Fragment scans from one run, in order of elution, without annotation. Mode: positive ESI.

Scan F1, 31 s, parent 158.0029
125.003 : 9999, 106.992 : 8783, 97.008 : 5649, 78.998 : 2041

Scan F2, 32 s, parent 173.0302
150.014 : 9999, 132.004 : 3708, 122.020 : 7538, 99.004 : 1512, 97.008 : 414

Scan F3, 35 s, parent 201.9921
148.019 : 7758, 130.008 : 9999, 120.024 : 3349, 102.014 : 511, 97.008 : 8730, 78.998 : 2358

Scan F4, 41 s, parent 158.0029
125.003 : 9999, 106.992 : 9096, 102.971 : 401, 97.008 : 5761, 84.960 : 1667, 78.998 : 2328

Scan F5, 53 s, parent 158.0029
125.003 : 9999, 106.992 : 8241, 97.008 : 5888, 78.998 : 1994

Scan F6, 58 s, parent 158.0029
125.003 : 9999, 106.992 : 8305, 97.008 : 5668, 78.998 : 1922

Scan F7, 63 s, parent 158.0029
125.003 : 9999, 106.992 : 8276, 97.008 : 5546, 78.998 : 1833

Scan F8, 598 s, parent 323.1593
323.159 : 9999, 305.211 : 698, 287.200 : 496, 273.185 : 721, 263.070 : 562, 255.174 : 464, 163.112 : 481, 149.133 : 542, 133.101 : 609, 121.102 : 701, 119.086 : 465, 109.101 : 593, 107.086 : 599, 93.070 : 493

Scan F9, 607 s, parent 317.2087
317.208 : 9999, 271.206 : 1175, 183.117 : 644, 171.116 : 563, 149.097 : 666, 133.101 : 948, 133.066 : 495, 123.081 : 1238, 121.101 : 693, 119.086 : 631, 109.101 : 608, 95.086 : 594, 83.086 : 532, 81.071 : 502

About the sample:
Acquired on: Q Exactive
Sample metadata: run type: blank
Title: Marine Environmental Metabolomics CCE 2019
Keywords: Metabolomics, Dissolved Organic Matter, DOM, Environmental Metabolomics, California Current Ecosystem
